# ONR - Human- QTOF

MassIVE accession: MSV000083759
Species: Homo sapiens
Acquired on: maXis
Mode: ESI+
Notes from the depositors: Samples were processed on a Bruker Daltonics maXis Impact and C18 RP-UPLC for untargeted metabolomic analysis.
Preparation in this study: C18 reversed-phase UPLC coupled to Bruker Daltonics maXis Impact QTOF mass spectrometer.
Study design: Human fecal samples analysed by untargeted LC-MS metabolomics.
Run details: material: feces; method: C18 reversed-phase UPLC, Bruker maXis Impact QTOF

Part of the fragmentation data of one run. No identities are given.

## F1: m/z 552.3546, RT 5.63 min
107.087 15 | 109.101 13 | 125.096 18 | 149.098 14 | 165.091 14 | 207.100 22 | 225.112 16 | 227.131 16 | 249.146 15 | 265.141 15 | 277.145 15 | 290.214 18 | 292.229 13 | 300.184 25 | 335.183 52 | 393.224 14 | 424.259 15 | 433.216 12 | 435.236 19 | 491.260 18 | 493.283 13 | 531.296 13 | 533.309 16 | 549.306 100 | 549.339 80 | 549.374 69 | 550.306 78 | 552.349 78

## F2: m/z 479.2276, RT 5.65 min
107.088 5 | 111.081 5 | 123.081 4 | 125.094 4 | 127.076 5 | 135.082 4 | 135.116 4 | 147.081 4 | 153.091 4 | 161.094 4 | 165.127 4 | 191.108 4 | 221.116 5 | 227.128 4 | 249.113 5 | 265.141 5 | 277.138 4 | 335.185 4 | 363.173 4 | 365.195 6 | 461.251 5 | 461.335 4 | 463.266 4 | 476.236 4 | 476.270 12 | 477.254 35 | 477.281 46 | 479.227 100

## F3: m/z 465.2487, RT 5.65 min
107.085 6 | 125.096 6 | 137.096 8 | 149.096 5 | 161.096 4 | 175.111 6 | 249.110 39 | 249.148 5 | 250.113 6 | 263.123 5 | 265.144 5 | 305.137 14 | 307.151 5 | 323.147 4 | 335.188 5 | 347.191 5 | 365.193 5 | 405.226 6 | 407.233 6 | 419.243 5 | 445.223 6 | 447.232 6 | 462.256 8 | 462.287 7 | 462.324 6 | 463.232 38 | 463.267 80 | 465.247 100

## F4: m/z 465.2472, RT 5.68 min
93.069 7 | 107.086 7 | 119.084 6 | 121.102 9 | 123.043 8 | 125.096 7 | 143.086 7 | 149.096 9 | 159.120 10 | 171.101 7 | 173.097 6 | 175.114 6 | 207.099 7 | 225.114 6 | 227.125 8 | 241.143 11 | 249.109 25 | 343.233 7 | 347.183 6 | 403.212 10 | 405.222 7 | 462.218 7 | 462.254 12 | 462.294 8 | 462.331 10 | 463.232 43 | 463.270 100 | 465.250 94

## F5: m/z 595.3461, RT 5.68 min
125.097 6 | 135.079 4 | 153.093 5 | 171.101 6 | 189.114 4 | 191.102 5 | 227.128 7 | 246.140 4 | 267.160 5 | 295.155 5 | 335.188 4 | 345.181 4 | 351.219 4 | 377.201 8 | 379.211 16 | 421.224 5 | 437.249 7 | 451.235 5 | 470.269 12 | 477.249 13 | 479.271 4 | 535.286 4 | 537.303 5 | 575.365 5 | 592.316 14 | 592.356 14 | 593.330 100 | 595.346 68

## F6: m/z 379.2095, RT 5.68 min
93.070 6 | 95.087 4 | 99.081 3 | 107.085 4 | 109.102 6 | 133.101 4 | 135.116 3 | 137.061 4 | 145.103 5 | 147.119 5 | 149.097 4 | 151.076 3 | 161.098 5 | 163.073 3 | 165.090 9 | 173.100 4 | 190.123 3 | 203.104 3 | 203.143 3 | 233.115 3 | 259.171 3 | 267.119 3 | 321.166 3 | 333.167 9 | 335.222 9 | 377.194 10 | 377.230 12 | 379.210 100

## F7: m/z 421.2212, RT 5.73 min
93.070 4 | 107.085 5 | 119.084 4 | 121.101 4 | 123.082 3 | 125.098 3 | 131.084 3 | 133.101 4 | 135.081 3 | 137.060 4 | 137.094 4 | 151.077 3 | 161.100 3 | 165.090 3 | 168.100 4 | 191.104 4 | 211.093 6 | 227.062 3 | 231.141 3 | 233.115 19 | 265.140 5 | 375.213 4 | 401.233 8 | 402.244 3 | 403.247 3 | 418.232 6 | 419.242 100 | 421.222 33

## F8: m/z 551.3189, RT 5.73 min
123.042 9 | 125.061 6 | 125.096 10 | 165.090 7 | 171.106 6 | 209.121 7 | 249.146 9 | 251.127 12 | 309.170 7 | 335.184 43 | 349.199 11 | 351.178 7 | 377.196 8 | 393.231 12 | 407.205 9 | 409.224 7 | 423.253 7 | 433.226 9 | 435.238 7 | 491.263 8 | 493.273 6 | 531.301 7 | 533.302 7 | 535.326 6 | 548.295 19 | 548.362 27 | 549.305 100 | 551.321 82

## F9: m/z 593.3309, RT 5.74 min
123.081 9 | 125.097 14 | 149.096 8 | 151.077 9 | 171.102 11 | 179.106 7 | 183.100 8 | 189.113 11 | 227.129 25 | 245.139 12 | 334.206 8 | 335.188 11 | 345.187 11 | 377.198 10 | 379.211 19 | 385.222 8 | 393.230 6 | 435.237 6 | 437.257 8 | 470.267 15 | 477.246 8 | 535.291 9 | 573.316 9 | 575.316 9 | 590.307 17 | 590.383 10 | 591.314 92 | 593.330 100

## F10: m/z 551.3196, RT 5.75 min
125.097 6 | 137.096 6 | 155.105 7 | 171.102 7 | 177.090 6 | 191.105 9 | 207.101 6 | 235.093 6 | 251.130 7 | 291.159 8 | 293.175 6 | 307.151 8 | 309.170 9 | 325.165 6 | 335.184 29 | 336.188 7 | 349.203 6 | 377.191 6 | 393.228 9 | 409.224 8 | 433.221 6 | 435.237 7 | 451.275 6 | 489.285 6 | 548.298 14 | 548.363 25 | 549.305 100 | 551.322 86

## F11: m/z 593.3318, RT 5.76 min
125.096 13 | 149.098 6 | 171.103 20 | 191.105 12 | 227.131 19 | 245.138 15 | 309.165 6 | 335.187 9 | 345.186 6 | 349.199 6 | 369.229 6 | 377.192 7 | 379.210 14 | 387.238 7 | 435.243 6 | 437.247 7 | 451.229 7 | 477.255 12 | 479.262 7 | 535.290 8 | 537.302 9 | 575.327 6 | 577.316 7 | 590.303 13 | 590.340 16 | 590.380 10 | 591.320 93 | 593.331 100

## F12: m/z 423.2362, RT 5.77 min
105.070 6 | 109.100 10 | 123.081 7 | 125.096 11 | 135.081 8 | 141.092 6 | 149.097 7 | 151.113 6 | 153.089 6 | 157.100 7 | 165.090 7 | 171.117 5 | 209.121 5 | 211.095 8 | 221.116 7 | 233.115 29 | 235.120 6 | 245.071 7 | 251.131 6 | 265.140 9 | 307.157 5 | 349.208 5 | 403.210 6 | 405.228 11 | 420.247 27 | 421.220 51 | 421.255 100 | 423.238 66

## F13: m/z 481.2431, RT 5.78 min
119.086 7 | 121.100 7 | 123.046 8 | 123.082 7 | 127.074 7 | 133.102 10 | 145.100 8 | 147.117 9 | 149.095 10 | 151.112 10 | 153.092 9 | 163.113 8 | 165.093 10 | 175.113 9 | 177.089 7 | 211.098 7 | 221.117 6 | 237.111 8 | 267.121 11 | 267.161 9 | 279.157 6 | 293.137 9 | 295.152 6 | 323.151 7 | 478.254 11 | 478.356 6 | 479.263 100 | 481.244 91

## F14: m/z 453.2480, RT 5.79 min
95.087 7 | 107.050 4 | 107.085 5 | 111.083 4 | 119.084 6 | 121.100 6 | 125.097 4 | 131.085 5 | 135.080 5 | 137.096 4 | 149.098 6 | 163.112 4 | 165.092 6 | 171.102 6 | 179.109 5 | 209.116 25 | 211.093 4 | 227.126 12 | 265.145 12 | 267.120 8 | 291.157 5 | 335.193 5 | 351.216 6 | 391.252 6 | 433.257 12 | 450.259 12 | 451.268 93 | 453.249 100

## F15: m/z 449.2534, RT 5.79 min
107.086 8 | 109.068 9 | 121.101 7 | 123.044 7 | 123.117 6 | 125.097 12 | 157.098 6 | 161.097 8 | 163.112 12 | 171.100 10 | 175.113 6 | 207.103 6 | 209.115 12 | 227.128 6 | 245.141 11 | 261.146 12 | 262.185 7 | 265.143 17 | 322.199 7 | 335.183 7 | 349.200 6 | 391.205 6 | 403.239 8 | 433.262 10 | 446.257 9 | 447.238 76 | 447.270 46 | 449.251 100

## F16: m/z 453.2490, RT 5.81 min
99.081 4 | 107.087 7 | 119.086 4 | 123.083 7 | 135.117 9 | 149.096 8 | 163.111 9 | 165.092 7 | 167.105 4 | 171.103 6 | 175.111 5 | 181.124 4 | 191.107 5 | 209.115 20 | 210.120 5 | 211.095 5 | 227.128 6 | 245.139 5 | 265.143 12 | 267.121 13 | 335.183 6 | 351.215 10 | 405.225 5 | 433.259 8 | 450.253 11 | 450.287 7 | 451.267 99 | 453.247 100

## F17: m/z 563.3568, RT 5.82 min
111.081 3 | 125.059 4 | 125.096 7 | 139.074 4 | 143.070 4 | 143.106 3 | 153.092 4 | 157.086 10 | 171.105 4 | 189.113 5 | 199.097 7 | 213.113 18 | 227.128 15 | 231.123 4 | 245.140 4 | 351.177 3 | 369.192 5 | 373.188 5 | 383.208 6 | 387.202 8 | 401.220 7 | 447.273 9 | 505.313 6 | 525.273 3 | 543.283 5 | 560.329 7 | 561.342 54 | 563.359 100

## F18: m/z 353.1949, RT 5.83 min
93.070 8 | 95.085 5 | 105.071 10 | 107.086 10 | 109.065 9 | 109.101 7 | 111.083 5 | 121.066 5 | 123.042 6 | 123.081 10 | 125.097 5 | 131.088 6 | 133.103 15 | 143.084 8 | 149.104 7 | 157.106 6 | 167.104 6 | 171.117 5 | 173.097 5 | 181.072 5 | 187.115 5 | 189.046 6 | 239.131 6 | 241.077 8 | 245.070 13 | 351.177 12 | 351.215 33 | 353.193 100

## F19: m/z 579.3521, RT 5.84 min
157.085 4 | 171.101 4 | 193.122 5 | 213.113 5 | 227.127 5 | 249.145 5 | 265.141 4 | 297.126 4 | 337.198 4 | 361.202 5 | 363.218 9 | 395.165 4 | 405.225 4 | 421.227 4 | 421.254 4 | 423.200 4 | 435.239 7 | 437.256 8 | 461.254 7 | 463.268 16 | 505.278 4 | 519.295 6 | 521.310 9 | 522.315 5 | 561.352 4 | 576.325 16 | 577.335 92 | 579.352 100

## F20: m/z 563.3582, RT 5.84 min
125.059 3 | 125.096 5 | 135.080 3 | 139.076 3 | 157.086 3 | 163.112 3 | 171.101 5 | 177.055 3 | 189.113 4 | 199.096 3 | 213.113 7 | 227.129 19 | 245.138 4 | 251.127 3 | 373.184 3 | 383.207 3 | 387.199 4 | 401.222 3 | 415.231 3 | 421.254 2 | 447.272 5 | 448.275 3 | 503.296 3 | 505.316 6 | 543.288 3 | 560.327 7 | 561.340 56 | 563.359 100

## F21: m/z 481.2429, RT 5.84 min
105.072 5 | 107.087 5 | 109.064 4 | 121.101 5 | 125.097 5 | 131.086 3 | 133.101 4 | 135.080 3 | 145.101 5 | 151.113 4 | 153.090 4 | 161.098 4 | 163.078 3 | 163.112 4 | 171.100 3 | 191.108 3 | 195.100 3 | 209.116 4 | 245.070 4 | 249.150 3 | 265.146 4 | 307.150 3 | 437.213 5 | 463.277 3 | 478.254 6 | 478.303 6 | 479.265 41 | 481.243 100

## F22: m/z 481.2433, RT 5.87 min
81.070 6 | 93.071 6 | 107.087 16 | 121.100 7 | 123.081 7 | 125.097 8 | 133.099 8 | 135.080 9 | 145.101 6 | 147.080 9 | 147.116 10 | 149.096 6 | 155.108 8 | 161.096 8 | 163.113 12 | 167.107 7 | 173.095 6 | 209.119 6 | 239.126 7 | 263.084 7 | 277.139 9 | 365.199 7 | 437.220 11 | 461.255 9 | 478.284 19 | 479.264 74 | 479.295 53 | 481.242 100

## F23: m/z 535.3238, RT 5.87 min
104.107 5 | 125.097 6 | 149.097 4 | 184.073 14 | 191.106 4 | 193.124 4 | 249.148 8 | 293.137 4 | 309.166 6 | 319.152 8 | 333.205 4 | 335.183 9 | 347.183 3 | 349.198 4 | 377.191 5 | 393.226 7 | 401.228 4 | 419.243 13 | 420.245 4 | 435.272 4 | 477.285 11 | 515.261 5 | 515.306 4 | 518.327 5 | 532.291 6 | 532.364 4 | 533.309 72 | 535.325 100

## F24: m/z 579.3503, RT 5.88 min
123.042 3 | 125.096 6 | 163.112 3 | 171.101 3 | 193.083 3 | 245.143 3 | 249.148 3 | 321.166 3 | 335.180 4 | 353.197 4 | 363.215 7 | 395.174 4 | 419.238 3 | 421.260 3 | 437.252 9 | 438.253 4 | 457.309 3 | 461.253 9 | 463.269 14 | 464.272 5 | 477.275 3 | 519.294 7 | 521.309 11 | 559.333 3 | 561.337 3 | 576.320 15 | 577.338 100 | 579.352 97

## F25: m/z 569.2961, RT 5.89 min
119.085 4 | 121.103 3 | 123.043 3 | 123.079 3 | 125.097 9 | 141.094 3 | 157.087 3 | 171.102 4 | 177.055 3 | 183.065 3 | 183.101 3 | 195.103 4 | 197.078 3 | 207.107 3 | 211.094 3 | 227.127 9 | 245.139 5 | 251.126 8 | 267.121 3 | 381.191 12 | 395.204 13 | 409.184 6 | 409.221 5 | 423.201 4 | 566.288 5 | 566.377 37 | 567.322 23 | 569.296 100

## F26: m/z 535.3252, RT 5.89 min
133.102 6 | 135.079 5 | 165.089 4 | 184.073 14 | 191.104 6 | 249.110 5 | 249.145 5 | 251.128 7 | 307.150 6 | 309.169 9 | 333.206 5 | 335.182 10 | 349.197 4 | 377.196 5 | 379.206 4 | 391.212 6 | 393.226 10 | 417.226 5 | 419.204 5 | 419.242 20 | 420.247 5 | 477.283 9 | 515.288 4 | 517.276 5 | 517.316 6 | 532.305 8 | 533.310 90 | 535.325 100

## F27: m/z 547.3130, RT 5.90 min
83.087 17 | 97.102 21 | 107.086 15 | 111.081 20 | 125.061 17 | 125.097 34 | 139.075 16 | 143.072 18 | 157.086 30 | 171.102 44 | 175.100 14 | 189.114 21 | 213.113 29 | 227.128 72 | 231.126 16 | 245.140 25 | 341.196 17 | 355.213 14 | 359.207 29 | 369.228 19 | 373.221 20 | 387.202 24 | 387.238 16 | 511.291 21 | 529.304 20 | 545.313 64 | 545.347 100 | 547.318 67

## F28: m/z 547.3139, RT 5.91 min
111.082 11 | 125.059 19 | 125.096 51 | 139.076 14 | 143.073 11 | 153.090 13 | 157.086 19 | 165.089 11 | 171.102 53 | 175.096 12 | 189.112 28 | 213.111 19 | 227.129 75 | 231.126 12 | 245.139 36 | 333.171 12 | 341.197 29 | 355.212 13 | 359.207 22 | 369.224 18 | 387.204 21 | 387.234 14 | 391.212 14 | 401.226 12 | 511.295 16 | 529.307 13 | 545.277 57 | 545.346 100

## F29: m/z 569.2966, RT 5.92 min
107.088 3 | 125.098 4 | 135.080 3 | 137.096 4 | 147.115 4 | 153.092 7 | 165.090 6 | 171.102 5 | 177.053 4 | 177.090 3 | 183.101 3 | 189.114 6 | 211.096 6 | 213.111 4 | 227.129 8 | 245.137 6 | 251.125 7 | 265.138 4 | 291.169 5 | 351.180 4 | 381.187 17 | 382.197 4 | 409.195 8 | 451.271 4 | 566.301 7 | 566.376 45 | 567.317 35 | 569.296 100

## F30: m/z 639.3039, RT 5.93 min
123.082 2 | 125.097 3 | 167.071 2 | 167.106 3 | 171.100 2 | 193.082 2 | 211.095 4 | 213.114 2 | 223.094 3 | 225.076 6 | 227.128 5 | 277.214 2 | 309.131 2 | 395.209 3 | 425.213 3 | 437.216 15 | 438.224 4 | 451.196 13 | 452.204 2 | 455.221 3 | 577.331 2 | 621.375 3 | 636.297 4 | 636.381 12 | 637.328 21 | 637.350 22 | 637.389 22 | 639.301 100

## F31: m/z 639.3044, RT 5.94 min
123.083 5 | 125.097 7 | 151.075 4 | 171.102 8 | 191.107 5 | 207.138 4 | 211.096 7 | 225.073 9 | 227.128 12 | 251.126 4 | 335.182 4 | 395.204 4 | 409.224 4 | 415.234 4 | 425.212 4 | 433.182 4 | 437.216 20 | 438.219 7 | 441.216 5 | 451.196 11 | 453.209 7 | 455.232 5 | 467.229 5 | 595.313 4 | 619.355 4 | 636.377 20 | 637.367 36 | 639.304 100

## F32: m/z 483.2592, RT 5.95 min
95.087 7 | 105.069 8 | 125.097 14 | 127.077 7 | 127.111 8 | 131.086 7 | 133.102 10 | 139.075 12 | 149.098 18 | 153.090 9 | 159.116 12 | 161.134 9 | 163.113 10 | 165.091 9 | 167.106 8 | 189.128 8 | 191.108 11 | 209.123 9 | 219.151 8 | 278.134 8 | 437.220 37 | 463.267 8 | 468.312 10 | 480.267 22 | 481.181 12 | 481.245 40 | 481.279 62 | 483.259 100

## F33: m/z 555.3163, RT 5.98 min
95.051 5 | 97.101 8 | 107.086 7 | 119.086 5 | 125.097 18 | 128.146 6 | 135.082 6 | 143.108 5 | 147.117 6 | 151.111 6 | 153.090 4 | 163.112 4 | 171.101 12 | 183.102 5 | 189.115 5 | 211.093 5 | 227.129 16 | 245.139 12 | 367.210 11 | 381.219 5 | 395.204 14 | 409.224 7 | 535.322 6 | 552.287 9 | 552.329 13 | 552.360 12 | 553.297 45 | 555.315 100

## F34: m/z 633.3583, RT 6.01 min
109.103 10 | 111.081 13 | 125.096 23 | 135.081 12 | 149.097 13 | 151.073 9 | 151.114 14 | 157.086 11 | 171.101 22 | 189.113 14 | 207.135 9 | 213.115 30 | 227.128 76 | 231.124 11 | 245.140 28 | 365.201 10 | 397.221 11 | 401.215 12 | 409.221 19 | 413.215 14 | 415.236 10 | 423.232 10 | 445.248 10 | 491.269 10 | 577.331 12 | 630.345 26 | 631.348 73 | 633.360 100

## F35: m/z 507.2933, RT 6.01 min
95.084 6 | 125.097 7 | 133.102 6 | 135.081 8 | 137.095 7 | 145.102 7 | 147.117 6 | 151.112 7 | 161.095 7 | 163.112 9 | 171.114 8 | 173.134 6 | 183.103 11 | 227.124 6 | 249.107 8 | 251.123 6 | 291.159 7 | 293.167 6 | 333.170 6 | 349.201 9 | 351.217 6 | 389.222 6 | 491.267 6 | 504.256 9 | 504.303 33 | 504.374 6 | 505.280 100 | 507.295 82

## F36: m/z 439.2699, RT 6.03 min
81.071 14 | 93.070 11 | 107.084 11 | 109.101 14 | 111.081 11 | 119.084 8 | 121.103 11 | 125.098 17 | 131.086 9 | 137.095 8 | 145.103 9 | 149.061 10 | 153.090 14 | 156.078 18 | 159.120 14 | 171.099 9 | 175.150 9 | 179.107 11 | 211.107 9 | 265.143 12 | 285.131 14 | 321.168 13 | 323.148 11 | 323.185 11 | 436.242 14 | 436.273 34 | 437.252 100 | 439.267 62

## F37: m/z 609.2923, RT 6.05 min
125.096 4 | 135.081 2 | 153.093 2 | 157.085 2 | 165.093 2 | 171.102 3 | 197.081 2 | 209.078 19 | 210.084 2 | 211.095 3 | 213.112 3 | 223.136 2 | 227.129 5 | 251.129 2 | 367.211 3 | 381.189 2 | 399.202 2 | 421.185 13 | 422.187 2 | 423.200 14 | 424.204 4 | 425.216 2 | 427.230 3 | 435.202 11 | 436.201 4 | 606.363 7 | 607.342 18 | 609.292 100

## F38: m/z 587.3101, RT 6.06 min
95.086 16 | 97.102 11 | 111.082 14 | 123.081 42 | 125.097 36 | 135.081 12 | 137.060 11 | 139.074 16 | 143.106 12 | 153.091 12 | 157.086 25 | 171.102 40 | 189.112 26 | 213.113 39 | 214.118 15 | 227.129 100 | 228.131 17 | 243.123 11 | 245.139 33 | 383.207 31 | 397.225 12 | 399.203 26 | 401.218 16 | 413.218 37 | 569.296 31 | 570.300 12 | 584.329 26 | 585.322 47

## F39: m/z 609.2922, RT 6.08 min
125.097 6 | 171.099 5 | 189.111 5 | 193.123 5 | 195.061 5 | 209.080 6 | 211.094 6 | 223.132 6 | 227.128 9 | 245.141 5 | 295.149 4 | 367.209 4 | 393.195 4 | 395.202 4 | 421.182 16 | 422.189 4 | 423.204 12 | 427.233 6 | 435.203 8 | 437.211 5 | 451.266 4 | 593.340 4 | 595.348 4 | 606.301 13 | 606.331 16 | 606.369 14 | 607.346 39 | 609.292 100

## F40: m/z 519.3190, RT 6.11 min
107.086 3 | 125.097 2 | 131.088 2 | 141.091 2 | 153.091 3 | 163.112 2 | 187.113 1 | 189.127 1 | 193.122 2 | 235.131 2 | 249.147 3 | 309.165 2 | 333.168 3 | 335.184 2 | 363.219 2 | 375.189 2 | 377.189 2 | 403.213 2 | 421.262 1 | 431.249 2 | 449.266 2 | 461.291 1 | 501.317 3 | 516.267 3 | 516.293 2 | 516.339 2 | 517.312 34 | 519.319 100

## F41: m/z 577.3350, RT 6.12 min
125.097 12 | 171.103 8 | 189.115 4 | 191.105 7 | 193.121 5 | 227.128 14 | 245.140 7 | 277.182 5 | 333.167 4 | 335.182 5 | 337.166 6 | 363.215 15 | 377.196 6 | 377.231 5 | 379.209 5 | 419.242 11 | 435.236 8 | 437.250 7 | 461.263 9 | 463.268 13 | 517.314 4 | 519.291 8 | 521.311 7 | 559.325 5 | 561.330 5 | 574.315 13 | 575.319 91 | 577.336 100

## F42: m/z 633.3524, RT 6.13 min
97.103 12 | 125.096 44 | 153.091 10 | 155.107 14 | 171.101 55 | 189.112 30 | 209.120 6 | 227.128 100 | 228.131 15 | 245.140 24 | 265.144 9 | 379.211 6 | 381.225 7 | 397.226 17 | 399.240 19 | 407.246 7 | 415.235 24 | 416.234 7 | 419.242 7 | 427.233 22 | 445.245 32 | 446.251 7 | 569.334 16 | 577.344 6 | 615.339 12 | 630.358 7 | 631.344 42 | 633.360 51

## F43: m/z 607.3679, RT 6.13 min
107.086 2 | 125.097 3 | 149.094 2 | 151.075 2 | 171.101 2 | 189.092 1 | 195.102 1 | 209.115 1 | 227.127 3 | 245.079 1 | 245.139 1 | 251.126 1 | 252.128 1 | 279.153 1 | 293.136 2 | 307.157 1 | 383.176 1 | 421.186 1 | 427.242 2 | 437.214 1 | 491.257 1 | 549.307 1 | 593.333 1 | 604.324 3 | 604.382 5 | 605.341 12 | 605.365 13 | 607.369 100

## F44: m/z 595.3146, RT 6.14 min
125.097 3 | 151.076 2 | 165.090 2 | 171.102 2 | 183.100 3 | 209.080 17 | 209.115 2 | 227.128 6 | 245.137 2 | 251.130 2 | 335.224 2 | 349.204 2 | 351.218 2 | 353.198 2 | 377.196 2 | 379.208 2 | 385.218 2 | 407.207 14 | 408.217 2 | 409.221 14 | 410.223 3 | 435.202 8 | 470.271 3 | 533.310 2 | 535.292 2 | 592.355 7 | 593.331 29 | 595.313 100

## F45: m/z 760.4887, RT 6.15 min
99.084 6 | 125.097 6 | 142.123 9 | 160.134 9 | 171.102 19 | 189.114 7 | 227.129 42 | 228.132 7 | 275.200 5 | 293.214 7 | 397.224 24 | 399.242 22 | 400.244 8 | 415.234 21 | 416.235 8 | 417.230 5 | 437.251 7 | 485.286 5 | 537.337 6 | 569.344 11 | 583.340 7 | 707.431 11 | 708.438 8 | 742.481 8 | 757.392 24 | 757.427 29 | 758.429 16 | 760.489 100

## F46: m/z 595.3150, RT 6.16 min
97.101 3 | 125.097 9 | 140.072 3 | 153.092 4 | 165.090 4 | 207.103 3 | 209.081 14 | 209.115 3 | 210.083 3 | 211.094 3 | 221.120 3 | 227.129 6 | 335.183 4 | 351.177 5 | 351.218 4 | 377.195 5 | 379.210 4 | 407.204 8 | 409.219 11 | 410.227 3 | 435.205 8 | 470.263 3 | 575.325 3 | 576.315 2 | 592.344 14 | 592.405 5 | 593.330 54 | 595.314 100

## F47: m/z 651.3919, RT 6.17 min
125.096 2 | 133.062 2 | 171.102 4 | 191.108 2 | 209.111 2 | 227.129 4 | 228.136 2 | 245.140 2 | 251.121 2 | 291.159 3 | 335.184 3 | 336.185 2 | 337.194 2 | 363.176 2 | 381.198 2 | 393.225 2 | 395.203 2 | 423.231 2 | 437.217 2 | 465.244 2 | 467.226 3 | 609.326 2 | 631.373 2 | 633.383 2 | 634.370 2 | 648.383 6 | 649.359 22 | 651.395 100

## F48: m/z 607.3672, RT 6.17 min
97.103 7 | 125.096 14 | 139.112 5 | 157.087 6 | 171.101 14 | 189.114 8 | 197.080 12 | 211.095 26 | 213.111 10 | 227.129 29 | 228.132 7 | 245.139 5 | 251.126 8 | 383.208 7 | 397.222 6 | 401.218 13 | 415.235 7 | 417.230 5 | 423.201 81 | 424.205 9 | 437.219 48 | 438.217 6 | 535.301 6 | 587.328 5 | 604.314 7 | 604.363 11 | 605.344 42 | 607.365 100

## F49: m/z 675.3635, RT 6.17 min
107.086 13 | 125.096 31 | 133.102 11 | 153.091 17 | 171.102 21 | 171.139 55 | 179.107 12 | 189.113 15 | 197.118 24 | 227.128 100 | 228.131 15 | 243.123 15 | 245.138 17 | 367.213 11 | 377.199 11 | 395.205 17 | 397.222 15 | 415.235 26 | 469.238 16 | 487.258 58 | 488.256 13 | 547.292 10 | 639.343 21 | 657.351 26 | 658.352 18 | 672.379 48 | 673.360 61 | 675.373 77

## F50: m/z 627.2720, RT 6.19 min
213.044 5 | 213.112 36 | 227.058 10 | 227.129 56 | 228.132 6 | 231.055 5 | 245.071 19 | 249.065 10 | 263.081 20 | 287.080 8 | 301.099 5 | 383.138 7 | 397.156 5 | 401.149 12 | 415.163 5 | 439.166 51 | 440.171 15 | 453.181 33 | 454.188 8 | 457.176 41 | 458.183 5 | 471.193 13 | 624.034 26 | 624.339 11 | 624.376 9 | 625.042 5 | 625.352 29 | 627.272 100

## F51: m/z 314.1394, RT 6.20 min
83.086 16 | 95.088 7 | 97.102 20 | 107.085 7 | 119.085 8 | 125.096 14 | 135.119 9 | 139.077 6 | 141.022 8 | 153.023 19 | 157.013 7 | 161.095 7 | 171.033 16 | 171.102 11 | 189.045 6 | 195.034 30 | 201.045 7 | 209.049 38 | 213.045 41 | 214.048 6 | 227.060 77 | 231.055 39 | 245.071 100 | 246.074 8 | 249.066 23 | 263.082 33 | 264.082 8 | 301.097 7
